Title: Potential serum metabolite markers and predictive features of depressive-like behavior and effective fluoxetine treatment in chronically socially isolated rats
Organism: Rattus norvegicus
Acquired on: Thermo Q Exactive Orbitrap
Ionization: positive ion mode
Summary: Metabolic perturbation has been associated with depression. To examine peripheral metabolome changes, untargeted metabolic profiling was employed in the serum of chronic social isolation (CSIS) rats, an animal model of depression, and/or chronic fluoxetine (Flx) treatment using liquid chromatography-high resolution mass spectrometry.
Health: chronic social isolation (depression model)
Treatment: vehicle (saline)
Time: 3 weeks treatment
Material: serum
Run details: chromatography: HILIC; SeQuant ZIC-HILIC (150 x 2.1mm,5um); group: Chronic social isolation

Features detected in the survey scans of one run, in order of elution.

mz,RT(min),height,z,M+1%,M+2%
143.0106,20.25,2.4e4,-,-,-
154.0047,20.25,2.4e4,-,-,-
111.0390,20.25,2.4e4,-,-,-
98.9748,20.25,2.2e4,-,-,-
90.0548,20.30,6.5e5,-,-,-
122.5470,20.30,2.7e5,-,-,-
193.9734,20.30,1.5e5,-,-,-
171.0054,20.30,1.5e5,-,-,-
186.0183,20.30,1.0e5,-,-,-
185.0233,20.30,7.3e4,-,-,-
167.0068,20.30,6.0e4,-,-,-
123.0488,20.30,3.6e4,-,-,-
225.0291,20.30,3.2e4,-,-,-
310.9855,20.30,3.0e4,-,-,-
207.9890,20.30,2.9e4,-,-,-
123.0913,20.30,2.6e4,-,-,-
323.9306,20.30,2.6e4,-,-,-
370.9563,20.30,2.3e4,-,-,-
81.5202,20.30,2.2e4,-,-,-
199.0388,20.30,2.0e4,-,-,-
249.1051,20.30,2.0e4,-,-,-
200.0340,20.30,1.9e4,-,-,-
167.0221,20.30,1.9e4,-,-,-
237.9993,20.30,1.9e4,-,-,-
164.0666,20.30,1.7e4,-,-,-
103.1228,20.36,2.3e5,-,-,-
326.9302,20.36,2.2e4,-,-,-
227.0447,20.47,2.9e4,-,-,-
153.0908,20.47,1.8e4,-,-,-
74.0600,20.52,4.3e5,-,-,-
72.0808,20.52,2.6e5,-,-,-
189.0730,20.52,6.8e4,-,-,-
189.0463,20.52,2.3e4,-,-,-
204.1227,20.52,2.2e4,-,-,-
184.0027,20.52,2.1e4,-,-,-
181.0391,20.52,1.9e4,-,-,-
238.0821,20.52,1.6e4,-,-,-
210.0572,20.52,1.6e4,-,-,-
132.1017,20.63,6.9e5,-,-,-
90.0548,20.63,5.8e5,-,-,-
114.0661,20.63,4.2e5,-,-,-
131.1622,20.63,7.9e4,-,-,-
250.1771,20.63,4.2e4,-,-,-
182.1385,20.63,2.0e4,-,-,-
151.0802,20.63,2.0e4,-,-,-
121.1010,20.63,1.9e4,-,-,-
83.0759,20.63,1.7e4,-,-,-
149.0595,20.63,1.7e4,-,-,-
84.0573,20.69,3.6e5,-,-,-
60.0446,20.69,2.6e5,-,-,-
96.0442,20.69,2.1e5,-,-,-
83.0687,20.69,6.4e4,-,-,-
274.1391,20.69,5.1e4,-,-,-
134.0632,20.69,3.1e4,-,-,-
288.9212,20.69,2.7e4,-,-,-
304.1746,20.69,2.1e4,-,-,-
99.0915,20.69,1.8e4,-,-,-
242.1023,20.69,1.7e4,-,-,-
184.1442,20.69,1.7e4,-,-,-
160.1806,20.74,9.5e4,-,-,-
332.9473,20.74,2.3e4,-,-,-
81.0425,20.80,3.1e4,-,-,-
264.9602,20.80,3.0e4,-,-,-
129.0737,20.80,1.8e4,-,-,-
74.0942,20.85,2.2e4,-,-,-
144.9819,20.97,7.5e5,-,-,-
132.1017,20.97,7.1e5,-,-,-
114.0661,20.97,3.9e5,-,-,-
70.0651,20.97,1.3e5,-,-,-
394.2999,20.97,2.8e4,-,-,-
174.0815,20.97,2.2e4,-,-,-
238.0811,20.97,1.8e4,-,-,-
300.2009,20.97,1.8e4,-,-,-
104.1068,21.02,1.4e6,-,-,-
74.0600,21.02,4.6e5,-,-,-
125.0151,21.02,3.1e5,-,-,-
114.0912,21.02,3.0e5,-,-,-
141.1132,21.02,2.6e5,-,-,-
127.0121,21.02,9.9e4,-,-,-
371.3146,21.02,6.6e4,-,-,-
218.1608,21.02,5.0e4,-,-,-
388.3412,21.02,3.5e4,-,-,-
113.0595,21.02,2.5e4,-,-,-
112.0392,21.02,2.0e4,-,-,-
166.1224,21.02,1.8e4,-,-,-
121.0646,21.02,1.7e4,-,-,-
133.0631,21.02,1.6e4,-,-,-
166.0973,21.02,1.6e4,-,-,-
152.0360,21.13,1.8e4,-,-,-
190.9790,21.13,1.7e4,-,-,-
132.1017,21.19,6.2e5,-,-,-
165.0958,21.19,1.7e4,-,-,-
70.0651,21.30,1.1e5,-,-,-
103.0582,21.30,1.9e4,-,-,-
123.0913,21.35,2.5e4,-,-,-
134.0711,21.35,2.4e4,-,-,-
148.9350,21.35,1.9e4,-,-,-
238.1150,21.35,1.7e4,-,-,-
132.1017,21.52,6.6e5,-,-,-
83.0518,21.52,6.0e4,-,-,-
355.1538,21.52,5.8e4,-,-,-
83.0724,21.57,2.1e4,-,-,-
90.1041,21.57,1.9e4,-,-,-
101.0609,21.63,2.1e4,-,-,-
83.0806,21.68,4.3e4,-,-,-
372.3181,21.68,1.8e4,-,-,-
144.9819,21.74,8.3e5,-,-,-
130.1589,21.74,8.2e5,-,-,-
89.1072,21.74,5.1e5,-,-,-
114.0912,21.74,3.3e5,1,8,-
171.1377,21.74,5.8e4,-,-,-
123.0805,21.74,4.3e4,-,-,-
236.0832,21.74,3.7e4,-,-,-
196.1258,21.74,3.0e4,-,-,-
137.0707,21.74,3.0e4,-,-,-
167.0449,21.74,2.8e4,-,-,-
127.0500,21.74,2.4e4,-,-,-
153.0326,21.74,2.1e4,-,-,-
202.1070,21.74,2.0e4,-,-,-
90.0548,21.79,5.0e5,-,-,-
114.0660,21.79,3.9e5,-,-,-
195.0874,21.79,2.3e4,-,-,-
163.1326,21.79,1.9e4,-,-,-
158.0809,21.79,1.9e4,-,-,-
123.0910,21.79,1.8e4,-,-,-
132.1017,21.85,6.4e5,-,-,-
97.0395,21.85,7.7e4,-,-,-
98.0963,21.85,2.3e4,-,-,-
368.4241,21.85,2.0e4,-,-,-
276.1952,21.85,1.9e4,-,-,-
83.0682,22.01,4.4e4,-,-,-
189.1708,22.07,3.9e4,-,-,-
151.0802,22.07,2.0e4,-,-,-
83.0804,22.12,4.0e4,-,-,-
157.1083,22.12,2.1e4,-,-,-
174.1347,22.18,3.8e5,-,-,-
123.0909,22.23,1.9e4,-,-,-
238.0822,22.23,1.6e4,-,-,-
84.0573,22.29,4.0e5,-,-,-
124.0391,22.29,2.2e5,-,-,-
101.0610,22.29,2.1e4,-,-,-
102.0548,22.35,2.5e5,-,-,-
83.0516,22.35,5.8e4,-,-,-
391.2834,22.35,5.4e4,-,-,-
164.9203,22.35,1.8e4,-,-,-
118.0861,22.40,1.2e6,-,-,-
123.0551,22.40,7.5e5,-,-,-
90.0548,22.40,4.8e5,-,-,-
114.0660,22.40,4.2e5,-,-,-
320.2172,22.40,6.1e4,-,-,-
228.2318,22.40,4.9e4,-,-,-
167.1064,22.40,1.7e4,-,-,-
61.0286,22.46,2.0e5,-,-,-
158.1537,22.46,4.0e4,-,-,-
269.2104,22.46,2.1e4,-,-,-
169.0968,22.46,1.8e4,-,-,-
74.0600,22.51,3.9e5,-,-,-
168.1228,22.51,1.6e5,-,-,-
172.1522,22.51,5.0e4,-,-,-
100.0787,22.57,3.1e4,-,-,-
75.0552,22.57,2.5e4,-,-,-
210.1333,22.57,1.9e4,-,-,-
141.1132,22.62,2.5e5,-,-,-
225.1957,22.62,2.1e4,-,-,-
251.1595,22.73,3.9e4,-,-,-
90.0548,22.79,4.5e5,-,-,-
84.0573,22.90,3.9e5,-,-,-
89.0789,22.90,7.4e4,-,-,-
201.0730,22.90,2.2e4,-,-,-
133.0631,22.90,1.8e4,-,-,-
108.0806,22.90,1.7e4,-,-,-
101.0610,22.95,2.1e4,-,-,-
133.0857,22.95,1.8e4,-,-,-
83.0801,23.12,2.5e4,-,-,-
83.0521,23.17,6.4e4,-,-,-
189.0730,23.17,5.3e4,-,-,-
104.1068,23.23,1.5e6,-,-,-
132.1017,23.23,5.4e5,-,-,-
90.0548,23.23,4.5e5,-,-,-
84.0573,23.23,3.9e5,-,-,-
102.0548,23.23,2.5e5,-,-,-
75.0916,23.23,1.8e5,-,-,-
393.2967,23.23,8.4e4,-,-,-
137.1009,23.23,6.9e4,-,-,-
413.2651,23.23,4.4e4,-,-,-
206.1536,23.23,1.9e4,-,-,-
84.0806,23.28,9.2e5,-,-,-
130.1589,23.28,7.7e5,-,-,-
197.0005,23.28,6.6e5,-,-,-
154.9899,23.28,6.2e5,1,5,-
173.0782,23.28,3.2e5,-,-,-
195.1225,23.28,3.1e5,-,-,-
114.0912,23.28,3.1e5,-,-,-
125.0151,23.28,3.1e5,-,-,-
194.1173,23.28,2.3e5,-,-,-
139.9876,23.28,1.7e5,-,-,-
196.0165,23.28,1.5e5,-,-,-
155.1176,23.28,8.5e4,-,-,-
199.0009,23.28,7.6e4,-,-,-
122.0790,23.28,6.9e4,-,-,-
153.0106,23.28,6.4e4,-,-,-
167.9983,23.28,6.1e4,-,-,-
141.9831,23.28,6.1e4,-,-,-
169.9770,23.28,6.0e4,-,-,-
137.9872,23.28,4.6e4,-,-,-
238.0863,23.28,4.4e4,-,-,-
128.9505,23.28,4.4e4,-,-,-
195.9932,23.28,4.1e4,-,-,-
238.0888,23.28,4.1e4,-,-,-
200.9962,23.28,3.9e4,-,-,-
155.9736,23.28,3.8e4,-,-,-
152.9945,23.28,3.6e4,-,-,-
183.0096,23.28,3.3e4,-,-,-
83.0747,23.28,3.0e4,-,-,-
170.1173,23.28,2.5e4,-,-,-
153.1020,23.28,2.5e4,-,-,-
196.0036,23.28,2.4e4,-,-,-
122.0598,23.28,2.3e4,-,-,-
152.0997,23.28,2.3e4,-,-,-
146.1173,23.28,2.2e4,-,-,-
238.0267,23.28,2.2e4,-,-,-
238.1150,23.28,1.9e4,-,-,-
256.2628,23.28,1.8e4,-,-,-
111.9842,23.28,1.7e4,-,-,-
88.0756,23.34,1.5e6,-,-,-
74.0600,23.34,4.4e5,-,-,-
60.0558,23.34,2.8e5,-,-,-
88.1119,23.34,2.1e5,-,-,-
158.0962,23.34,9.7e4,-,-,-
124.0824,23.34,2.0e4,-,-,-
145.0969,23.34,2.0e4,-,-,-
114.0912,23.50,3.0e5,-,-,-
70.0651,23.50,1.0e5,-,-,-
100.1119,23.50,9.8e4,-,-,-
128.1068,23.50,8.4e4,-,-,-
242.1024,23.50,1.9e4,-,-,-
104.1068,23.56,1.4e6,-,-,-
132.1017,23.56,5.1e5,-,-,-
61.0286,23.56,1.9e5,-,-,-
168.0766,23.56,1.9e4,-,-,-
270.9770,23.61,3.2e4,-,-,-
104.0704,23.67,1.6e5,-,-,-
135.0026,23.67,1.6e5,-,-,-
83.0684,23.67,4.9e4,-,-,-
164.9298,23.67,1.8e4,-,-,-
166.1072,23.67,1.7e4,-,-,-
96.0571,23.67,1.6e4,-,-,-
64.0159,23.72,8.0e5,-,-,-
84.0573,23.72,4.1e5,-,-,-
141.1132,23.72,2.6e5,-,-,-
239.0966,23.72,3.0e4,-,-,-
132.9870,23.72,2.8e4,-,-,-
188.1279,23.72,2.5e4,-,-,-
184.1442,23.72,2.0e4,-,-,-
286.2370,23.72,1.9e4,-,-,-
172.0577,23.72,1.9e4,-,-,-
90.0548,23.84,3.8e5,-,-,-
102.0548,23.95,2.4e5,-,-,-
123.0402,23.95,2.1e4,-,-,-
240.1436,23.95,1.6e4,-,-,-
90.0548,24.00,4.0e5,-,-,-
202.1223,24.00,2.8e4,-,-,-
85.0759,24.06,1.7e4,-,-,-
166.1224,24.17,2.1e4,-,-,-
90.0548,24.22,3.8e5,-,-,-
60.0559,24.22,2.3e5,-,-,-
190.9790,24.22,9.3e4,-,-,-
83.0547,24.22,4.8e4,-,-,-
204.9946,24.22,2.8e4,-,-,-
101.0610,24.22,2.3e4,-,-,-
104.1068,24.28,1.4e6,-,-,-
192.9760,24.28,4.9e4,-,-,-
194.9748,24.28,3.5e4,-,-,-
392.2864,24.28,1.9e4,-,-,-
193.1432,24.28,1.7e4,-,-,-
206.9915,24.28,1.7e4,-,-,-
198.0039,24.33,3.1e4,-,-,-
123.0913,24.33,2.0e4,-,-,-
183.9845,24.33,2.0e4,-,-,-
88.0755,24.39,1.4e6,-,-,-
114.0912,24.39,2.6e5,-,-,-
125.0150,24.39,2.6e5,-,-,-
141.1132,24.39,2.5e5,-,-,-
102.0548,24.39,2.4e5,-,-,-
124.0392,24.39,1.9e5,-,-,-
61.0286,24.39,1.7e5,-,-,-
212.1488,24.39,8.0e4,-,-,-
89.0708,24.39,7.8e4,-,-,-
232.1117,24.39,5.7e4,-,-,-
202.1435,24.39,1.8e4,-,-,-
133.0631,24.39,1.8e4,-,-,-
84.0572,24.44,3.7e5,-,-,-
74.0985,24.44,1.8e4,-,-,-
114.0660,24.50,2.8e5,1,6,-
210.0571,24.56,1.8e4,-,-,-
83.0804,24.78,4.0e4,-,-,-
234.9272,24.78,1.6e4,-,-,-
90.0548,24.83,3.6e5,-,-,-
111.0915,24.83,4.3e4,-,-,-
104.1068,24.89,1.4e6,-,-,-
144.1381,24.89,2.0e4,-,-,-
84.0573,24.94,3.9e5,-,-,-
132.1017,25.00,5.5e5,-,-,-
178.1223,25.00,5.2e4,-,-,-
83.0402,25.00,4.0e4,-,-,-
257.3027,25.00,2.1e4,-,-,-
104.1068,25.05,1.5e6,-,-,-
88.0755,25.05,1.4e6,-,-,-
105.0422,25.05,9.1e5,-,-,-
64.0159,25.05,8.2e5,-,-,-
130.1589,25.05,7.9e5,-,-,-
90.0912,25.05,6.7e5,-,-,-
82.0480,25.05,2.3e5,-,-,-
250.1771,25.05,5.3e4,-,-,-
96.0572,25.05,2.8e4,-,-,-
164.1068,25.05,2.4e4,-,-,-
128.0618,25.05,1.8e4,-,-,-
145.0969,25.05,1.7e4,-,-,-
101.0609,25.11,1.8e4,-,-,-
132.1017,25.16,5.3e5,-,-,-
243.9411,25.16,1.7e4,-,-,-
254.0936,25.16,1.6e4,-,-,-
222.1134,25.22,3.4e4,-,-,-
133.0631,25.22,2.2e4,-,-,-
123.0913,25.22,1.9e4,-,-,-
83.0419,25.27,1.8e4,-,-,-
83.0687,25.33,6.7e4,-,-,-
83.0518,25.33,5.7e4,-,-,-
304.1746,25.33,1.9e4,-,-,-
125.0150,25.39,2.4e5,-,-,-
238.1150,25.39,1.9e4,-,-,-
165.0099,25.39,1.9e4,-,-,-
83.0802,25.50,4.3e4,-,-,-
83.0578,25.66,4.6e5,-,-,-
79.0290,25.66,2.5e5,1,6,-
123.0914,25.66,1.6e4,-,-,-
104.1068,25.72,1.6e6,-,-,-
88.0756,25.72,1.0e6,-,-,-
118.0861,25.72,8.9e5,-,-,-
74.0600,25.72,3.0e5,-,-,-
141.1133,25.72,2.1e5,-,-,-
67.0417,25.72,1.8e5,-,-,-
72.0808,25.72,1.7e5,-,-,-
209.9457,25.72,3.7e4,-,-,-
133.0629,25.72,2.1e4,-,-,-
193.1431,25.72,1.8e4,-,-,-
254.0936,25.72,1.7e4,-,-,-
300.2010,25.72,1.7e4,-,-,-
114.0912,25.77,2.4e5,-,-,-
61.0286,25.77,1.3e5,-,-,-
180.9895,25.77,9.3e4,-,-,-
183.9885,25.77,7.7e4,-,-,-
83.0520,25.77,6.1e4,-,-,-
137.9872,25.77,4.0e4,-,-,-
178.9905,25.77,2.1e4,-,-,-
136.9998,25.77,2.0e4,-,-,-
238.0267,25.77,2.0e4,-,-,-
155.9934,25.77,1.7e4,-,-,-
64.0159,25.83,6.8e5,-,-,-
81.0424,25.88,4.3e4,-,-,-
123.0854,26.00,1.1e6,-,-,-
64.0159,26.00,6.9e5,-,-,-
74.0600,26.00,2.7e5,-,-,-
83.0806,26.00,4.4e4,-,-,-
125.0151,26.05,1.6e5,-,-,-
81.0423,26.05,4.8e4,-,-,-
240.1056,26.05,3.6e4,-,-,-
96.0572,26.05,2.2e4,-,-,-
83.0694,26.11,9.1e4,-,-,-
83.0580,26.16,2.7e5,-,-,-
60.0558,26.16,2.3e5,-,-,-
74.0600,26.16,2.2e5,-,-,-
133.0631,26.16,2.7e4,-,-,-
118.0861,26.22,8.3e5,-,-,-
60.0446,26.22,2.9e5,-,-,-
72.0807,26.22,1.4e5,-,-,-
238.1036,26.22,3.5e4,-,-,-
132.1017,26.33,5.3e5,-,-,-
84.0573,26.33,4.9e5,-,-,-
67.0417,26.33,2.0e5,1,6,-
114.0912,26.33,1.8e5,-,-,-
74.0964,26.44,1.5e6,-,-,-
88.0391,26.44,3.3e5,-,-,-
96.0572,26.44,2.4e4,-,-,-
74.0964,26.55,1.5e6,-,-,-
130.0861,26.55,3.4e5,-,-,-
127.0726,26.55,1.9e4,-,-,-
132.1017,26.61,6.2e5,-,-,-
90.0548,26.61,3.3e5,-,-,-
138.9951,26.61,2.8e5,-,-,-
224.0113,26.61,2.0e5,1,6,22
180.0216,26.61,1.0e5,-,-,-
61.0286,26.61,1.0e5,-,-,-
157.0057,26.61,5.1e4,-,-,-
113.9633,26.61,2.8e4,-,-,-
138.0660,26.61,2.1e4,-,-,-
328.9145,26.61,2.0e4,-,-,-
155.9934,26.61,1.6e4,-,-,-
83.0801,26.67,4.3e4,-,-,-
103.9550,26.78,3.3e4,-,-,-
